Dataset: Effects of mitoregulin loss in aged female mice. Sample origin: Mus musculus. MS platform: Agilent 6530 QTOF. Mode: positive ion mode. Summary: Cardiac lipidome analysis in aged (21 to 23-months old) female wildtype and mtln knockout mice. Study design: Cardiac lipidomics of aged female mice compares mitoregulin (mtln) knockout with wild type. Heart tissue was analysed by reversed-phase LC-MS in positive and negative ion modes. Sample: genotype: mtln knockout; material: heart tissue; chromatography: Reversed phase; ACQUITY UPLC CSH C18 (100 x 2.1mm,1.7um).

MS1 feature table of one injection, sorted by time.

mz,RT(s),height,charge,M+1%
646.613,588,1.6e4,1,48
669.592,588,9.5e3,-,-
733.718,588,8.1e3,1,59
747.731,588,5.3e3,1,57
668.597,588,1.8e4,-,-
827.699,588,8.4e3,1,58
592.566,588,7.8e3,1,46
693.686,588,7.5e3,1,47
684.566,588,3.6e3,-,-
782.576,588,2.3e3,1,54
707.702,589,1.3e4,1,55
721.717,589,8.2e3,1,49
679.671,589,7.8e3,1,52
1263.142,589,4.5e3,-,-
810.606,589,4.0e3,-,-
836.622,589,3.5e3,-,-
830.653,589,3.0e3,-,-
1288.176,589,2.5e3,-,-
809.642,589,2.0e3,-,-
719.700,589,2.0e3,-,-
849.676,589,2.0e3,-,-
113.107,589,1.9e3,-,-
626.606,589,1.8e3,1,54
526.886,590,9.8e3,2,61
1052.761,590,7.9e3,1,66
658.553,590,5.2e3,-,-
602.584,590,4.9e3,1,45
807.577,590,4.6e3,-,-
833.703,590,3.2e3,-,-
614.547,590,2.9e3,1,41
824.170,590,2.7e3,-,-
734.567,590,1.7e3,-,-
807.683,590,4.6e3,1,54
1262.165,590,3.3e3,-,-
909.688,590,2.0e3,1,60
1443.249,590,1.8e3,1,103
732.469,591,7.8e3,1,48
891.652,591,4.6e3,1,76
839.642,591,4.4e3,1,58
242.284,591,2.5e3,-,-
973.562,591,2.0e3,1,62
876.678,591,1.8e3,1,58
746.608,592,1.1e4,1,57
908.643,592,2.3e3,-,-
767.537,592,6.4e3,1,54
752.566,593,2.9e3,1,41
832.617,595,1.9e3,-,-
669.544,597,9.5e3,1,44
664.587,597,6.3e3,1,42
776.650,597,3.3e3,1,41
683.703,600,7.5e3,1,48
634.553,600,4.2e3,1,40
602.603,600,3.4e3,1,53
638.654,600,3.1e3,1,40
1214.169,600,2.5e3,1,87
777.655,600,1.9e3,-,-
697.719,600,5.8e3,1,45
631.557,600,3.6e3,1,41
666.684,600,3.6e3,1,65
1211.166,600,1.9e3,1,72
615.580,601,2.3e4,1,44
668.476,602,6.3e3,2,73
669.977,602,2.2e3,-,-
654.568,604,1.9e3,1,46
659.520,604,1.8e3,1,39
317.145,605,1.1e4,1,15
217.105,605,5.8e3,-,-
261.131,605,6.8e3,-,-
211.193,607,3.1e3,-,-
305.157,607,2.5e3,-,-
685.437,607,2.3e3,1,51
630.581,608,1.4e4,1,45
608.599,608,7.8e3,1,43
303.129,608,6.4e3,-,-
709.718,608,2.3e3,1,49
646.558,608,1.8e3,1,48
413.267,608,1.8e3,-,-
331.161,609,6.4e3,-,-
225.209,609,6.2e3,-,-
239.224,609,4.9e3,1,18
803.697,609,2.8e3,1,64
662.605,609,2.4e3,1,53
918.690,609,2.2e3,1,61
798.680,609,1.7e3,1,64
820.666,610,3.3e3,1,57
227.205,610,2.3e3,-,-
695.559,611,2.3e3,1,48
832.240,611,2.1e3,-,-
833.240,611,1.9e3,1,82
685.537,612,6.5e3,1,51
680.582,612,8.1e3,1,44
701.512,612,3.8e3,1,45
750.651,612,3.4e3,1,55
540.374,613,2.0e3,3,63
811.595,613,2.0e3,-,-
682.603,613,1.7e3,1,46
810.063,614,2.5e3,-,-
811.067,614,2.1e3,1,28
819.679,615,3.3e3,-,-
840.681,615,2.2e3,-,-
895.643,615,1.6e3,-,-
656.596,615,1.8e4,1,45
634.614,615,1.2e4,1,47
818.697,615,9.7e3,-,-
905.670,615,5.5e3,1,64
721.718,615,5.1e3,1,48
853.656,615,4.7e3,1,55
821.705,615,4.7e3,-,-
838.187,615,4.1e3,1,26
735.734,615,3.1e3,1,60
987.578,615,2.7e3,1,52
922.659,615,2.2e3,1,58
889.692,615,1.8e3,1,61
829.695,615,1.7e3,2,79
706.599,616,4.3e3,1,51
711.551,616,3.7e3,1,52
672.569,616,3.6e3,1,49
870.699,616,1.9e3,1,70
776.672,616,1.8e3,1,57
727.529,617,2.3e3,1,57
1216.064,619,2.1e3,1,83
619.527,620,1.0e4,1,41
635.500,621,4.6e3,1,43
187.060,621,1.8e3,-,-
614.572,622,6.5e3,-,-
661.517,622,1.6e3,-,-
844.680,622,5.5e3,1,57
888.535,622,5.1e3,1,79
871.509,622,2.8e3,-,-
876.650,622,2.6e3,-,-
872.513,622,2.5e3,1,60
681.486,622,2.5e3,-,-
761.597,622,1.8e3,-,-
806.571,623,1.2e4,1,52
640.589,623,8.5e3,1,48
835.609,623,7.0e3,-,-
810.599,623,4.8e3,1,56
894.697,623,4.5e3,1,60
478.389,623,2.3e3,-,-
502.324,623,2.2e3,-,-
786.609,623,2.2e3,-,-
778.592,623,2.2e3,-,-
793.567,623,2.2e3,-,-
194.117,624,4.9e3,-,-
893.490,624,4.2e3,1,84
645.544,625,4.6e3,-,-
773.356,625,2.6e3,-,-
195.122,627,1.7e4,-,-
841.701,627,3.9e3,-,-
289.293,627,3.0e3,-,-
356.351,627,2.5e3,-,-
840.687,627,5.3e3,-,-
666.607,627,2.3e3,-,-
766.563,628,2.8e3,-,-
749.547,629,8.5e3,-,-
655.641,629,2.7e3,-,-
330.336,629,2.6e3,-,-
778.595,629,2.4e3,-,-
1026.772,629,2.5e3,-,-
735.735,630,1.5e4,1,53
749.750,630,1.4e4,1,58
727.567,630,5.5e3,1,63
836.613,630,3.1e3,-,-
787.658,630,3.0e3,-,-
782.571,630,2.3e3,-,-
786.615,630,2.2e3,-,-
870.695,631,1.3e4,1,56
630.619,631,6.6e3,1,61
792.561,631,4.2e3,-,-
654.641,631,3.0e3,-,-
788.629,631,2.7e3,-,-
811.606,631,2.6e3,-,-
802.657,631,2.2e3,-,-
758.573,631,1.9e3,-,-
790.578,631,1.8e3,-,-
670.612,632,2.0e4,1,45
812.698,632,1.1e4,1,69
818.716,632,6.4e3,1,30
681.485,632,2.7e3,-,-
664.457,632,2.1e3,-,-
119.089,632,1.9e3,-,-
723.735,632,2.3e4,1,57
604.604,632,1.3e4,1,43
686.585,632,3.0e3,1,54
852.651,632,2.7e3,1,57
656.591,632,2.1e3,-,-
761.591,632,1.7e3,-,-
283.175,633,4.4e3,-,-
502.321,633,2.2e3,1,46
721.717,633,2.2e3,1,55
594.583,634,1.4e4,1,41
695.703,634,1.2e4,1,50
681.687,634,1.1e4,1,48
660.570,634,7.7e3,1,48
628.620,634,2.6e3,1,54
616.564,635,3.0e3,1,41
1126.748,637,3.9e3,1,83
766.576,637,1.8e3,-,-
1196.824,637,3.9e3,1,81
1210.841,637,2.6e3,1,85
829.714,639,8.6e3,1,62
131.162,644,6.1e3,-,-
685.436,644,1.8e3,1,57
241.221,645,2.1e3,-,-
661.486,648,2.9e3,1,57
656.583,648,2.3e3,1,55
646.613,649,4.3e3,-,-
624.629,650,4.3e3,1,43
217.104,651,7.6e3,-,-
722.748,651,1.7e3,-,-
824.656,651,8.7e3,1,63
687.553,651,4.2e3,1,47
703.531,651,1.8e3,1,51
621.627,651,1.7e3,1,57
846.637,652,7.3e3,1,65
682.598,652,6.3e3,1,56
862.616,652,2.6e3,1,68
752.673,652,2.3e3,1,51
766.689,652,1.8e3,1,52
261.131,653,8.2e3,-,-
713.569,653,2.7e3,1,56
708.615,654,4.7e3,1,56
684.622,654,1.9e3,1,41
729.538,654,1.6e3,1,60
793.724,654,1.9e3,1,57
778.683,654,1.7e3,1,57
413.267,656,1.9e3,-,-
636.629,656,2.2e4,1,45
124.087,656,1.8e3,-,-
723.734,657,7.6e3,1,51
737.749,657,6.5e3,1,52
674.587,657,3.8e3,1,51
618.618,657,3.3e3,1,49
642.637,657,2.8e3,1,49
283.177,658,3.8e3,-,-
222.112,658,3.0e3,-,-
305.157,658,2.8e3,-,-
1028.789,662,3.6e3,1,68
846.695,663,6.5e3,1,54
1126.746,664,1.7e4,1,78
843.726,664,9.1e3,1,56
1196.823,664,8.7e3,1,83
1210.840,664,6.5e3,1,86
994.821,664,3.0e3,1,79
969.520,664,2.3e3,1,59
502.321,664,2.1e3,1,40
841.663,664,2.0e3,-,-
766.578,664,1.8e3,-,-
662.643,664,1.7e3,1,61
197.081,664,6.7e3,1,14
797.643,664,6.3e3,1,55
842.694,664,4.0e3,-,-
792.559,664,3.6e3,1,49
887.614,664,2.5e3,1,72
613.570,664,1.9e3,1,55
811.615,664,1.7e3,-,-
872.709,665,6.0e3,1,53
884.745,665,3.8e3,1,53
898.747,665,2.6e3,-,-
877.588,665,1.9e3,1,64
240.152,665,1.9e3,-,-
811.608,665,1.9e3,-,-
904.611,665,1.7e3,1,64
300.201,666,7.1e3,1,16
897.750,666,2.6e3,-,-
896.747,666,2.6e3,-,-
796.638,666,2.0e3,-,-
100.112,666,2.1e3,-,-
344.228,667,4.5e3,-,-
642.603,668,3.6e3,1,51
1231.925,668,1.9e3,1,88
225.209,671,7.7e3,-,-
242.284,671,2.6e3,-,-
261.131,674,7.9e3,-,-
239.224,674,5.9e3,1,19
187.060,674,1.7e3,-,-
305.157,674,2.8e3,-,-
659.643,675,3.5e3,1,60
318.148,675,2.7e3,-,-
760.765,675,2.7e3,1,52
746.749,675,2.4e3,1,60
681.627,676,2.4e3,1,55
413.267,676,1.8e3,-,-
240.151,678,1.8e3,-,-
1224.855,679,2.6e3,1,83
1154.777,679,2.3e3,1,71
737.750,680,1.1e4,1,53
751.766,680,9.5e3,1,55
688.602,680,4.5e3,1,53
632.633,680,4.2e3,1,54
1238.870,680,1.7e3,1,89
656.652,681,3.0e3,1,53
1231.927,681,1.8e3,1,107
211.193,683,3.8e3,-,-
227.205,684,3.1e3,-,-
331.160,685,9.7e3,1,16
828.649,686,3.9e3,1,56
782.637,687,2.1e3,1,58
816.634,689,2.0e3,-,-
710.631,690,3.1e3,1,48
780.704,691,1.8e3,1,50
317.144,691,1.7e4,-,-
736.646,693,2.2e3,1,48
674.643,695,1.9e3,1,53
652.661,696,5.9e3,1,51
1512.989,696,2.8e3,1,102
1014.757,697,2.0e3,1,84
1567.969,698,5.4e3,1,86
888.719,698,1.7e3,1,58
1545.978,698,1.3e4,1,96
1612.230,698,9.0e3,1,122
811.612,698,1.7e3,-,-
1589.948,698,1.7e3,1,100
523.378,699,5.5e3,1,37
603.442,699,5.3e3,1,47
801.639,699,4.7e3,1,59
327.305,699,4.2e3,1,34
191.179,699,2.8e3,-,-
826.672,699,2.8e3,1,70
273.258,699,2.7e3,-,-
163.148,699,2.5e3,-,-
388.255,699,2.3e3,-,-
853.684,699,2.1e3,-,-
837.604,699,1.9e3,-,-
137.132,699,1.8e3,-,-
495.347,699,1.7e3,-,-
727.567,699,1.7e3,1,70
894.734,700,1.3e4,1,65
713.552,700,8.1e3,1,53
645.488,700,7.5e3,1,53
839.668,700,6.2e3,-,-
455.316,700,6.1e3,1,34
854.696,700,6.1e3,1,56
535.379,700,6.0e3,1,37
467.316,700,5.8e3,1,34
577.426,700,5.3e3,1,40
237.112,700,5.2e3,1,18
509.363,700,4.8e3,1,36
777.617,700,4.7e3,1,70
659.503,700,4.6e3,1,47
441.300,700,4.3e3,1,37
399.254,700,4.2e3,1,39
259.242,700,3.5e3,1,25
885.599,700,3.3e3,1,67
599.555,700,3.2e3,1,49
763.607,700,3.1e3,-,-
177.163,700,3.0e3,-,-
149.132,700,2.8e3,-,-
373.238,700,2.8e3,1,26
341.320,700,2.7e3,-,-
135.118,700,2.6e3,-,-
205.194,700,2.5e3,-,-
245.226,700,2.3e3,-,-
507.348,700,2.2e3,1,44
575.411,700,2.2e3,1,49
409.382,700,2.2e3,-,-
699.536,700,2.2e3,1,64
231.211,700,2.1e3,-,-
1596.258,700,2.0e3,1,116
477.445,700,2.0e3,-,-
313.288,700,1.9e3,-,-
299.273,700,1.8e3,-,-
439.286,700,1.8e3,-,-
591.441,701,5.5e3,1,43
109.101,701,4.3e3,-,-
671.503,701,3.3e3,1,57
387.253,701,2.9e3,-,-
263.128,701,2.5e3,-,-
203.179,701,2.3e3,-,-
217.195,701,2.2e3,-,-
123.116,701,1.9e3,-,-
251.128,701,1.9e3,-,-
739.567,701,1.7e3,1,58
575.406,701,2.2e3,1,44
664.660,702,6.5e3,1,47
1154.779,704,9.7e3,1,78
1589.018,704,1.7e3,1,128
1224.856,705,6.2e3,1,84
1238.870,705,4.1e3,1,92
808.590,707,3.2e3,1,69
241.221,708,1.7e3,-,-
331.161,709,8.2e3,1,18
945.700,709,2.4e3,1,76
303.129,710,1.2e4,-,-
225.209,710,6.2e3,1,16
239.223,710,4.8e3,-,-
1045.728,710,3.7e3,1,85
1061.699,710,2.2e3,1,81
995.714,710,2.1e3,1,79
1464.988,711,8.8e3,1,81
1539.000,711,3.7e3,1,100
1040.770,712,1.1e4,1,74
1488.989,712,9.5e3,1,95
1471.959,712,2.2e3,1,77
1447.961,712,1.8e3,1,90
990.756,713,4.9e3,1,71
338.341,713,1.7e3,-,-
1016.773,714,4.1e3,1,67
914.727,714,4.0e3,1,59
391.284,714,3.7e3,-,-
